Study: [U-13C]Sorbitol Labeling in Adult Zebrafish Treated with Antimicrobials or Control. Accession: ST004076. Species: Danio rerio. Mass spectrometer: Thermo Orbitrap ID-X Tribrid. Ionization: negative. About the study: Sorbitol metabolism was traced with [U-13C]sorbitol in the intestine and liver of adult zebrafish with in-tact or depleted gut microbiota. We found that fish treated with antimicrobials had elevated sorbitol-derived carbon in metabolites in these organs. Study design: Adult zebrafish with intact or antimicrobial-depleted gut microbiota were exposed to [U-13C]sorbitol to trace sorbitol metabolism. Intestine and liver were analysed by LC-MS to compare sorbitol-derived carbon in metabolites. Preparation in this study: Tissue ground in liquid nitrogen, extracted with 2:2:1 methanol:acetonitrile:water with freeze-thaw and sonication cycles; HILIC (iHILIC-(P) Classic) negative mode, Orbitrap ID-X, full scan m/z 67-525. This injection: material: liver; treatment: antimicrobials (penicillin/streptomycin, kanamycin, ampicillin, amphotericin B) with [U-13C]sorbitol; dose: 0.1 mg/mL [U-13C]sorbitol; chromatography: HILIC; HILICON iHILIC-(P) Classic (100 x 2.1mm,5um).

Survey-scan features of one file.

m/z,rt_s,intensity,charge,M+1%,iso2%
96.961,822,8.2e3,-,-,-
173.424,822,7.6e3,-,-,-
146.966,822,4.8e3,-,-,-
134.865,822,3.7e3,-,-,-
360.945,822,1.4e4,1,8,-
416.867,822,1.3e4,-,-,-
116.973,822,4.8e3,-,-,-
246.983,822,3.7e3,-,-,-
196.948,822,2.8e3,-,-,-
387.027,822,2.7e3,-,-,-
305.023,823,1.7e4,-,-,-
196.934,823,7.8e3,-,-,-
382.927,823,3.7e3,-,-,-
68.996,823,3.2e3,-,-,-
442.950,823,2.5e3,-,-,-
141.048,824,2.9e3,-,-,-
293.179,826,3.0e3,-,-,-
174.975,826,2.5e3,-,-,-
175.962,827,1.1e4,-,-,-
272.928,828,2.6e3,-,-,-
141.022,828,2.4e4,-,-,-
141.014,828,1.6e4,-,-,-
123.902,830,2.9e4,-,-,-
305.069,830,2.7e3,-,-,-
174.939,830,2.5e3,-,-,-
78.959,830,4.8e4,-,-,-
116.935,831,3.1e3,-,-,-
118.993,832,4.2e3,-,-,-
174.962,833,5.2e4,-,-,-
283.267,834,2.5e3,-,-,-
174.979,835,2.7e3,-,-,-
78.959,836,6.2e4,-,-,-
101.061,836,2.5e3,-,-,-
174.969,837,5.2e3,-,-,-
120.038,837,4.5e3,-,-,-
116.072,837,3.9e3,-,-,-
196.945,837,3.3e3,-,-,-
174.952,838,3.0e4,-,-,-
88.988,839,3.9e3,-,-,-
154.966,839,3.7e3,-,-,-
166.975,839,3.3e3,-,-,-
78.959,839,6.4e4,-,-,-
119.037,839,9.0e3,-,-,-
120.038,839,6.3e3,-,-,-
272.927,840,4.8e3,-,-,-
96.960,840,4.4e3,-,-,-
78.959,841,6.2e4,-,-,-
96.970,841,2.2e4,-,-,-
174.943,841,3.9e3,-,-,-
174.999,842,2.8e3,-,-,-
174.916,842,2.6e3,-,-,-
99.007,842,5.2e3,-,-,-
114.936,843,1.8e4,-,-,-
278.944,843,4.3e3,-,-,-
121.031,843,2.5e3,-,-,-
78.959,843,5.9e4,-,-,-
174.991,843,3.0e3,-,-,-
350.934,843,3.0e3,-,-,-
202.079,844,2.4e4,-,-,-
134.866,844,4.5e3,-,-,-
121.031,844,4.3e3,-,-,-
127.016,844,3.0e3,-,-,-
156.941,844,2.6e3,-,-,-
174.949,845,7.2e3,-,-,-
156.942,845,2.6e3,-,-,-
120.038,846,8.9e3,-,-,-
87.004,846,2.5e3,-,-,-
174.968,846,5.9e3,-,-,-
174.915,846,3.0e3,-,-,-
283.266,846,2.9e3,-,-,-
127.898,846,2.5e3,-,-,-
131.036,846,2.4e3,-,-,-
114.937,847,2.1e4,-,-,-
173.423,847,2.9e3,-,-,-
125.900,848,3.7e4,-,-,-
78.959,848,9.2e3,-,-,-
101.025,848,5.3e3,-,-,-
174.952,849,3.8e4,-,-,-
141.014,849,7.6e3,-,-,-
112.052,850,4.2e3,-,-,-
116.935,851,4.9e3,-,-,-
120.038,852,1.0e4,-,-,-
75.009,852,4.0e3,-,-,-
174.884,852,3.4e3,-,-,-
270.103,852,2.8e3,-,-,-
174.999,852,2.5e3,-,-,-
106.041,853,3.9e3,-,-,-
248.975,853,2.9e3,-,-,-
96.960,853,3.9e3,-,-,-
78.959,854,5.2e4,-,-,-
103.041,854,2.5e3,-,-,-
109.041,854,2.5e3,-,-,-
118.993,855,8.9e3,-,-,-
88.041,855,2.8e3,-,-,-
117.020,855,4.2e3,-,-,-
156.942,855,3.5e3,-,-,-
129.056,856,2.7e3,-,-,-
116.935,858,5.6e3,-,-,-
156.950,858,5.2e3,-,-,-
121.031,858,3.1e3,-,-,-
147.030,858,2.8e3,-,-,-
174.974,858,2.5e3,-,-,-
256.949,858,6.0e3,-,-,-
76.970,858,3.1e3,-,-,-
106.041,858,3.0e3,-,-,-
73.030,859,1.8e4,-,-,-
278.943,859,4.1e3,-,-,-
78.959,859,5.1e4,-,-,-
156.949,859,6.2e3,-,-,-
87.009,860,4.3e3,-,-,-
201.027,861,4.5e3,-,-,-
174.948,862,5.1e3,-,-,-
115.041,862,2.5e3,-,-,-
175.961,862,7.0e3,-,-,-
243.012,862,4.2e3,-,-,-
82.041,863,3.5e3,-,-,-
256.949,864,4.3e3,-,-,-
141.013,864,4.1e3,-,-,-
174.943,864,3.7e3,-,-,-
124.041,864,3.5e3,-,-,-
174.951,865,2.2e4,-,-,-
120.038,865,1.0e4,-,-,-
116.072,865,6.7e3,-,-,-
174.970,865,4.6e3,-,-,-
116.935,865,8.3e3,-,-,-
192.024,865,7.2e3,-,-,-
120.038,866,5.8e3,-,-,-
191.025,866,3.8e3,-,-,-
88.004,866,2.9e3,-,-,-
121.031,867,3.7e3,-,-,-
180.031,867,2.6e3,-,-,-
68.996,867,2.7e4,-,-,-
174.972,868,2.6e3,-,-,-
174.883,868,2.5e3,-,-,-
111.009,868,1.4e4,-,-,-
99.007,869,4.7e3,-,-,-
125.900,870,3.7e4,-,-,-
248.975,870,2.6e3,-,-,-
111.009,872,6.6e3,-,-,-
88.041,872,3.0e3,-,-,-
191.026,872,2.9e3,-,-,-
256.962,872,6.1e3,-,-,-
78.959,873,4.5e4,-,-,-
125.900,873,3.2e4,-,-,-
129.056,873,3.2e3,-,-,-
127.898,873,3.1e3,-,-,-
156.943,873,2.9e3,-,-,-
78.959,874,5.2e4,-,-,-
174.961,874,4.7e4,-,-,-
114.936,874,2.6e4,-,-,-
174.967,875,6.2e3,-,-,-
176.937,875,2.4e3,-,-,-
96.970,876,2.9e4,-,-,-
117.019,876,9.5e3,-,-,-
482.962,876,4.8e3,-,-,-
283.266,876,2.9e3,1,28,-
174.991,876,2.7e3,-,-,-
202.026,876,2.9e3,-,-,-
125.900,877,4.2e4,-,-,-
87.009,877,3.5e3,-,-,-
243.011,877,3.2e3,-,-,-
102.056,877,2.7e3,-,-,-
120.038,878,1.2e4,-,-,-
112.999,878,7.9e3,-,-,-
115.041,878,3.1e3,-,-,-
116.072,878,4.4e3,-,-,-
78.959,879,4.8e4,-,-,-
121.031,879,4.3e3,-,-,-
125.900,879,3.4e4,-,-,-
82.041,879,2.5e3,-,-,-
386.034,879,2.5e3,-,-,-
174.960,880,5.5e4,-,-,-
112.052,880,4.5e3,-,-,-
101.025,880,2.6e3,-,-,-
121.031,881,3.4e3,1,16,-
147.030,882,2.5e3,-,-,-
78.959,882,4.4e4,-,-,-
173.423,882,3.1e3,-,-,-
175.030,882,2.6e3,-,-,-
174.972,882,2.5e3,-,-,-
78.959,883,4.5e4,-,-,-
120.038,883,1.2e4,-,-,-
157.949,883,2.6e3,-,-,-
101.024,884,1.3e4,-,-,-
99.007,884,6.0e3,-,-,-
146.024,884,3.2e3,-,-,-
127.015,885,4.0e3,-,-,-
174.952,886,2.1e4,-,-,-
83.026,886,8.5e3,-,-,-
124.041,886,2.6e3,-,-,-
173.424,887,3.3e3,-,-,-
174.963,887,2.6e4,-,-,-
174.967,887,4.6e3,-,-,-
270.103,887,2.5e3,-,-,-
174.965,888,8.3e3,-,-,-
121.031,888,3.9e3,-,-,-
243.011,888,3.4e3,-,-,-
147.031,888,2.5e3,-,-,-
78.959,889,4.3e4,-,-,-
88.041,889,3.3e3,-,-,-
147.030,891,3.4e3,-,-,-
283.266,891,3.1e3,-,-,-
78.959,891,4.1e4,-,-,-
248.975,892,3.8e3,-,-,-
101.061,893,2.4e3,-,-,-
174.952,893,2.4e4,-,-,-
145.098,894,5.7e4,1,4,-
176.935,894,3.9e3,-,-,-
173.423,894,2.9e3,-,-,-
131.036,894,2.7e3,-,-,-
114.936,895,2.4e4,-,-,-
174.991,895,3.2e3,-,-,-
134.865,895,2.8e3,-,-,-
256.949,897,3.1e3,-,-,-
113.989,897,2.9e3,-,-,-
141.013,897,2.9e3,-,-,-
270.103,898,3.5e3,-,-,-
130.060,898,2.4e3,-,-,-
243.011,898,3.2e3,-,-,-
112.052,899,4.7e3,-,-,-
78.959,900,3.8e4,-,-,-
278.943,901,5.1e3,-,-,-
82.041,901,2.9e3,-,-,-
110.024,903,2.4e3,-,-,-
174.952,904,2.0e4,-,-,-
201.027,904,3.8e3,-,-,-
141.014,904,3.7e3,-,-,-
143.036,904,2.5e3,-,-,-
106.041,904,3.7e3,-,-,-
88.041,904,3.5e3,-,-,-
99.020,904,2.4e3,-,-,-
125.900,905,3.9e4,-,-,-
151.043,905,3.1e3,-,-,-
112.051,905,8.0e3,-,-,-
180.031,905,2.5e3,-,-,-
256.949,907,3.1e3,-,-,-
134.866,907,3.1e3,-,-,-
283.266,908,3.2e3,-,-,-
174.970,908,2.7e3,-,-,-
174.947,909,4.6e3,-,-,-
120.038,910,1.4e4,-,-,-
112.999,910,8.8e3,-,-,-
99.007,910,4.8e3,-,-,-
128.036,910,4.3e3,-,-,-
131.082,910,3.6e3,-,-,-
248.975,910,2.5e3,-,-,-
173.105,911,5.4e4,-,-,-
191.019,911,1.4e4,1,8,-
119.037,911,9.9e3,-,-,-
201.027,911,4.0e3,-,-,-
78.959,911,4.1e4,-,-,-
173.423,913,2.8e3,-,-,-
174.968,914,3.0e3,-,-,-
174.108,914,2.4e3,-,-,-
135.045,914,3.3e3,-,-,-
174.984,914,2.6e3,-,-,-
109.041,914,2.5e3,-,-,-
125.900,915,3.8e4,-,-,-
121.031,915,5.1e3,-,-,-
68.996,916,4.1e4,-,-,-
78.959,916,3.7e4,-,-,-
112.052,916,3.6e3,-,-,-
338.989,917,6.4e3,-,-,-
115.041,917,4.6e3,-,-,-
270.103,917,3.5e3,-,-,-
202.026,917,2.6e3,-,-,-
174.951,918,7.3e3,-,-,-
278.943,918,4.7e3,-,-,-
174.966,919,5.1e3,-,-,-
78.959,922,3.0e4,-,-,-
173.423,922,3.0e3,-,-,-
78.959,924,3.3e4,-,-,-
99.007,924,5.2e3,-,-,-
112.988,926,7.8e3,-,-,-
248.975,926,2.6e3,-,-,-
174.992,927,2.7e3,-,-,-
121.031,928,6.4e3,-,-,-
121.031,929,5.3e3,-,-,-
256.961,929,4.9e3,-,-,-
147.030,930,3.8e3,-,-,-
88.041,930,3.4e3,-,-,-
103.040,931,1.8e4,-,-,-
75.009,931,5.2e3,-,-,-
124.041,931,2.5e3,-,-,-
68.996,931,3.3e4,-,-,-
115.041,932,3.4e3,-,-,-
125.900,933,4.0e4,-,-,-
132.868,933,3.0e3,-,-,-
78.959,933,3.7e4,-,-,-
111.020,933,3.4e3,-,-,-
180.030,934,5.4e3,-,-,-
174.968,934,3.1e3,-,-,-
113.989,935,2.5e3,-,-,-
272.926,936,3.1e3,-,-,-
78.958,936,3.3e3,-,-,-
256.904,937,3.9e3,-,-,-
174.967,938,4.3e3,-,-,-
174.991,938,4.0e3,-,-,-
173.423,938,3.0e3,-,-,-
174.951,939,1.3e4,-,-,-
121.031,939,4.9e3,-,-,-
125.900,940,3.9e4,-,-,-
73.030,940,2.2e4,-,-,-
141.020,940,1.1e4,-,-,-
103.041,940,8.6e3,-,-,-
147.030,940,2.8e3,-,-,-
78.959,941,3.6e4,-,-,-
174.964,941,1.3e4,-,-,-
174.965,941,7.1e3,-,-,-
156.942,941,2.8e3,-,-,-
270.103,941,2.8e3,-,-,-
82.041,941,2.5e3,-,-,-
121.031,942,5.8e3,-,-,-
78.959,943,3.3e4,-,-,-
120.038,943,1.3e4,-,-,-
119.037,943,1.3e4,-,-,-
124.041,945,3.0e3,-,-,-
78.959,945,3.8e4,-,-,-
248.975,945,2.9e3,-,-,-
78.959,947,3.8e4,-,-,-
112.052,947,4.8e3,-,-,-
256.949,947,4.0e3,-,-,-
78.959,948,4.0e4,-,-,-
174.952,948,1.7e4,-,-,-
116.935,948,3.4e3,-,-,-
270.103,948,3.2e3,-,-,-
101.025,949,5.5e3,-,-,-
256.902,949,4.7e3,-,-,-
201.027,949,4.6e3,-,-,-
147.030,949,2.8e3,-,-,-
135.045,949,2.9e3,-,-,-
103.040,950,1.6e4,-,-,-
99.007,950,3.1e3,-,-,-
142.022,950,2.5e3,-,-,-
174.951,951,1.5e4,-,-,-
120.038,952,1.8e4,-,-,-
106.041,952,3.9e3,-,-,-
99.020,952,3.0e3,-,-,-
579.027,953,1.2e4,1,20,9
289.009,953,3.4e3,2,36,-
402.995,953,2.9e3,-,-,-
174.968,953,2.8e3,-,-,-
141.022,953,3.0e3,-,-,-
289.012,954,2.7e3,-,-,-
121.031,955,6.4e3,-,-,-
68.996,956,4.7e4,-,-,-
89.026,956,2.7e3,-,-,-
174.952,957,1.6e4,-,-,-
174.993,957,2.6e3,-,-,-
82.041,958,3.8e3,-,-,-
201.027,959,4.5e3,-,-,-
173.424,959,2.6e3,-,-,-
119.037,959,1.2e4,-,-,-
120.038,960,1.8e4,-,-,-
117.020,960,4.0e3,-,-,-
256.949,960,2.6e3,-,-,-
130.060,960,2.5e3,-,-,-
112.052,961,4.4e3,-,-,-
74.025,961,2.7e3,-,-,-
174.952,962,1.5e4,-,-,-
87.009,965,6.5e3,-,-,-
243.011,965,4.3e3,-,-,-
174.952,966,2.0e4,-,-,-
174.966,966,3.1e3,-,-,-
122.024,966,2.6e3,-,-,-
272.926,966,3.8e3,-,-,-
78.959,967,3.1e4,-,-,-
173.423,967,3.2e3,-,-,-
120.038,968,1.6e4,-,-,-
78.959,968,2.6e4,-,-,-
68.996,969,4.4e4,-,-,-
99.020,969,4.9e3,-,-,-
125.900,970,3.7e4,1,1,-
248.975,970,2.7e3,-,-,-
101.061,970,2.7e3,-,-,-
174.952,971,1.8e4,-,-,-
338.989,971,2.5e3,-,-,-
128.036,971,2.5e3,-,-,-
125.900,971,3.9e4,-,-,-
114.019,972,3.4e3,-,-,-
120.038,972,1.7e4,-,-,-
78.959,974,3.3e4,-,-,-
99.007,974,4.1e3,-,-,-
202.026,974,2.7e3,-,-,-
270.103,975,3.2e3,-,-,-
120.038,975,1.6e4,-,-,-
116.035,975,3.5e3,-,-,-
151.043,975,2.7e3,-,-,-
256.904,976,3.5e3,-,-,-
82.041,977,3.3e3,-,-,-
130.060,977,2.6e3,-,-,-
78.959,979,3.0e4,-,-,-
201.027,979,3.6e3,-,-,-
174.952,980,1.6e4,-,-,-
78.959,981,3.3e4,-,-,-
149.946,981,2.6e3,-,-,-
256.904,981,2.5e3,-,-,-
141.020,982,9.6e3,-,-,-
248.975,982,3.1e3,-,-,-
89.026,982,2.6e3,-,-,-
